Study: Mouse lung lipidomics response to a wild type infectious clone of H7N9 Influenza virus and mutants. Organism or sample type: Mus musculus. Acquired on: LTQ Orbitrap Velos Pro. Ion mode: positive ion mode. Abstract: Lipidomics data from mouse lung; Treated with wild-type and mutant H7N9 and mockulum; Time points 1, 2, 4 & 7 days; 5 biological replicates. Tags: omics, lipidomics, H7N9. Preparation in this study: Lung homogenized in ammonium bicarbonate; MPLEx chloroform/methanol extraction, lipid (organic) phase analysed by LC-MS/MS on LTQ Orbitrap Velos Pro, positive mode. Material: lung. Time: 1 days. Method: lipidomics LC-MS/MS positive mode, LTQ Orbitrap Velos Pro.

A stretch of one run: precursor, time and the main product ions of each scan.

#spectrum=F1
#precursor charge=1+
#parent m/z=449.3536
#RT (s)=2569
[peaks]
85.1162=23
86.0900=12
99.0890=21
141.0801=74
142.0974=52
143.0677=16
148.9954=3
149.9819=3
289.0568=38
290.1677=100
291.1404=94
291.7599=2
307.2396=4
308.1890=16
309.2317=19
313.3404=5
431.3849=3
433.1348=2
//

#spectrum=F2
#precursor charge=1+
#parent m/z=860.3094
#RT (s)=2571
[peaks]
184.0271=9
207.9976=11
600.6311=27
653.5128=26
654.5571=6
657.6278=7
661.6537=6
667.5322=13
674.4669=19
675.6716=100
762.6914=12
773.6012=37
800.6761=11
801.5818=10
802.6345=55
822.5396=6
841.8132=7
842.6224=45
//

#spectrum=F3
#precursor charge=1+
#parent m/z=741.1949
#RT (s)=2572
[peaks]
184.0017=26
378.3318=14
485.3700=12
524.4647=15
556.4659=16
558.6035=20
599.5841=24
600.6174=52
609.5237=12
621.0507=19
643.6782=37
678.4283=15
681.6216=24
682.6694=28
683.5052=15
685.2170=12
722.6101=27
723.4965=100
//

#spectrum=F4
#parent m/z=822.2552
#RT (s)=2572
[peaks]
183.9529=12
371.0789=1
496.3774=15
575.5192=27
576.6121=2
626.6366=2
636.7525=2
637.6292=6
649.5491=5
650.5370=3
761.8466=1
762.7126=3
763.7003=2
764.5114=1
777.9729=1
803.6553=5
804.5454=100
805.5806=2
//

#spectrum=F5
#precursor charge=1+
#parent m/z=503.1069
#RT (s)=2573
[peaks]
147.0656=9
149.0096=1
149.0449=100
167.0554=17
214.2640=1
221.0842=23
239.0948=10
281.0514=63
299.0619=80
326.9657=14
329.1656=1
341.0173=12
344.9766=42
350.3892=1
359.0286=19
399.0076=2
415.0367=36
474.5072=1
//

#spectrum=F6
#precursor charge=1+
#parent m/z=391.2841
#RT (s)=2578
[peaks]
113.0806=34
149.0023=96
167.0087=20
233.2168=1
247.1517=1
261.0245=26
279.1494=100
280.0918=3
317.1379=1
346.2129=2
373.2625=5
//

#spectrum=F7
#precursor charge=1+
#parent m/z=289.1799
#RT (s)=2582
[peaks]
106.1428=42
107.0857=14
125.0370=6
135.0846=11
171.1767=12
189.0858=8
217.2018=6
225.1567=9
226.1562=6
228.2760=30
229.0940=25
231.1210=8
244.1897=27
247.1314=6
253.1144=6
261.1552=8
271.2236=100
272.3040=54
//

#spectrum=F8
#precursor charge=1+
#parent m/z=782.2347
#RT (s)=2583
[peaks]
184.0999=3
448.2659=1
507.1963=1
509.2445=1
641.6680=2
722.6680=1
723.6620=1
745.8358=1
747.1919=6
763.8162=1
764.5715=1
782.2317=100
//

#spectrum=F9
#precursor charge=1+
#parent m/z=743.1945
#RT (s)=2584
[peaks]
184.0578=6
194.9987=11
382.3443=12
383.4203=8
549.5779=6
571.4883=15
601.6469=14
602.5776=100
644.5162=6
645.6774=11
667.5924=6
682.5596=6
683.5625=17
684.4258=6
685.4011=9
708.5109=5
724.7114=15
725.5858=30
//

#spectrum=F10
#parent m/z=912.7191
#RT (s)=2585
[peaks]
286.9009=16
577.4950=13
652.5176=15
653.5046=18
727.5677=47
756.5598=15
791.7225=21
792.5713=100
793.7043=36
794.5433=17
811.6472=15
825.6459=24
827.5719=14
838.7665=17
852.5024=21
853.5004=18
894.7389=89
895.6750=25
//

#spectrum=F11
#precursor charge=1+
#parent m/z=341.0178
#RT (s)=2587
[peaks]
91.0576=1
95.0859=1
324.9872=45
326.9654=1
341.0182=100
//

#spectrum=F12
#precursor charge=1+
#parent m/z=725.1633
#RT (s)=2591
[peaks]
184.0735=23
361.2989=15
362.2964=25
364.3142=44
365.2451=43
542.5197=13
584.4907=18
599.7847=18
605.6704=14
626.7009=31
627.5970=55
643.8831=20
665.5312=49
666.4700=100
667.2811=14
680.5087=23
706.7598=55
707.5619=59
//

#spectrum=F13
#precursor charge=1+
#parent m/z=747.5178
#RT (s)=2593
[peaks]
91.0545=3
96.9411=3
129.9401=3
148.9966=4
184.0732=100
185.0768=15
216.1341=2
308.0511=2
386.2760=3
398.6570=3
402.4864=3
416.9464=3
434.2350=5
463.2185=5
493.2763=3
590.1523=3
674.6595=3
687.9641=2
//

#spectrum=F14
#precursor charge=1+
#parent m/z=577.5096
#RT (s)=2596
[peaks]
123.0993=21
149.0786=17
177.2231=17
239.2195=57
240.1952=52
246.2720=20
263.2411=52
264.2121=100
265.2657=48
319.3573=62
320.2481=98
321.2616=97
503.5843=42
517.5342=17
521.3448=20
541.5779=19
559.5191=54
560.4913=40
//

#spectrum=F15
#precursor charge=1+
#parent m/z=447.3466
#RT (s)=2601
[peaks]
85.0798=15
99.0660=13
141.0515=63
148.9225=4
287.8390=2
289.0665=100
289.8010=1
307.1274=22
//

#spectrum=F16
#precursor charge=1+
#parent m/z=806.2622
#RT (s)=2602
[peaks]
223.1757=15
280.9872=28
282.1215=16
283.1005=22
355.0539=26
371.0795=38
372.1536=18
373.1937=35
429.1342=29
430.1662=14
431.0641=46
445.1722=29
447.1673=31
503.1344=25
504.1943=25
505.0854=94
521.2055=23
743.0964=100
//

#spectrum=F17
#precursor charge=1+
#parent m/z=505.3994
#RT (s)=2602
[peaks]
221.1680=10
251.1870=5
281.0828=59
282.1008=18
283.1225=35
299.3503=6
301.0826=6
305.3158=5
343.0724=9
380.1295=5
406.0472=5
417.0404=23
418.1915=6
444.6562=4
447.2117=16
460.4226=100
487.3546=39
489.2874=12
//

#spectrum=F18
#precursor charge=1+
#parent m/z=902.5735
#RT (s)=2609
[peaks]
286.8871=100
455.2881=19
456.3257=21
469.2726=37
470.3290=50
603.5264=29
717.5648=27
791.5320=24
792.4879=19
815.6135=34
817.2412=55
842.6110=51
843.6067=20
844.5852=28
866.6437=24
884.7512=65
885.7644=17
902.5782=94
//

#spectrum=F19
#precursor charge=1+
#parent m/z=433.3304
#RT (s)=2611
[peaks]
85.1128=30
99.1320=10
127.0548=56
141.0405=58
148.9270=24
208.9147=3
275.0497=87
289.1271=100
293.0925=29
307.1223=21
318.9409=4
320.8547=35
322.8715=26
345.0813=6
370.1948=3
388.2120=3
415.3189=13
416.2697=4
//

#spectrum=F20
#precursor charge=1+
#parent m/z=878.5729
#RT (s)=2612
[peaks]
287.0650=13
575.4656=8
577.8800=14
594.3008=10
605.5898=8
679.2943=9
693.6083=35
791.6133=100
792.6427=21
793.6737=51
818.6200=10
819.6063=8
820.5634=12
821.7457=7
843.6901=9
846.8125=8
860.6985=72
861.7738=14
//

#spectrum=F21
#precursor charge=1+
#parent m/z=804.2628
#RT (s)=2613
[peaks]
207.0614=6
223.0533=7
266.9810=10
280.9773=43
297.0079=11
341.0254=14
355.0539=37
371.0613=61
388.9471=8
429.0710=56
445.0880=49
503.0714=100
519.1854=20
619.6775=5
740.5787=13
741.2491=61
785.6249=5
786.6589=12
//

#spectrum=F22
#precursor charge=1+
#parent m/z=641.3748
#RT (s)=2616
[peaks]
194.9389=100
283.2089=4
341.3265=13
395.3387=4
453.2911=4
456.3230=5
469.3321=3
517.4406=5
535.7240=4
575.6106=3
577.4681=5
578.6661=3
581.3884=4
595.5172=4
596.4242=7
622.6446=8
623.5150=11
624.4182=7
//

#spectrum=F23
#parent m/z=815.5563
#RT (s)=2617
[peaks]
183.9755=11
198.9753=2
601.6469=1
623.6337=2
628.5591=3
629.5801=11
630.5898=100
631.5580=4
674.5387=2
717.6312=1
741.6418=1
756.6069=1
757.7120=1
797.6084=9
798.5627=2
//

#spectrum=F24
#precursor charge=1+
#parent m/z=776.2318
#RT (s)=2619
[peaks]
184.0365=4
222.9930=5
267.0023=4
281.0172=19
297.0678=9
340.9575=5
354.9994=25
371.0074=31
389.1466=5
390.2556=4
429.0305=27
445.0878=28
503.0859=51
519.1458=14
635.6660=4
740.5677=21
741.2319=100
758.6217=7
//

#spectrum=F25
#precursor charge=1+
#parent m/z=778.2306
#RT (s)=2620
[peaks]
184.0739=18
281.0401=16
355.1302=10
371.1462=17
372.1031=9
373.1265=16
429.0957=10
431.1751=16
445.2527=14
446.2482=9
447.1781=13
503.2485=11
504.2435=9
505.1940=38
521.1395=12
637.6443=14
742.3583=26
743.2598=100
//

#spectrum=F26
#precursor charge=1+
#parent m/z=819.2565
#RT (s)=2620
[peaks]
463.3407=1
575.5121=100
601.5091=15
602.5162=18
625.5001=3
633.5419=5
634.5778=7
647.5204=27
678.6567=2
760.6240=1
774.7125=2
800.6952=3
801.8967=3
//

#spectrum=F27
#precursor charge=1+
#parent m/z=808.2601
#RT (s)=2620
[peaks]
183.9814=31
283.0864=4
357.0990=6
373.0518=7
431.1602=5
447.2114=6
448.1937=4
505.0575=10
507.1442=7
623.5135=100
666.6729=6
667.6399=20
721.5460=6
745.0702=16
748.4885=5
749.6936=13
789.6124=26
790.6923=47
//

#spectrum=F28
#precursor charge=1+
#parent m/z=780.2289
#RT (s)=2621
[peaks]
184.0921=29
373.0507=9
431.1190=10
433.0492=9
447.1920=10
505.1480=13
506.1632=15
507.1193=17
563.6172=23
638.5426=12
639.5267=100
693.3683=6
721.4719=16
735.5082=15
744.4884=10
745.2235=97
761.7094=19
762.5341=19
//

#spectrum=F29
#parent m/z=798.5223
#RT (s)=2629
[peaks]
184.0161=34
222.0883=7
459.3148=7
460.2699=9
496.3551=12
599.6112=40
603.4578=5
613.6108=24
615.4470=4
626.6702=7
634.5223=4
657.6326=7
697.3947=7
739.6268=7
762.7563=5
764.6086=4
780.6212=100
781.7980=4
//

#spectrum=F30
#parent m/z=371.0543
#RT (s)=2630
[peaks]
129.0346=11
147.0912=11
161.0203=3
195.1179=27
237.0839=3
241.1083=11
259.1613=37
268.2544=3
269.0384=3
294.9814=9
311.0280=10
325.3010=6
326.2220=3
328.9940=100
329.7414=9
353.0668=25
354.0883=4
355.0920=41
//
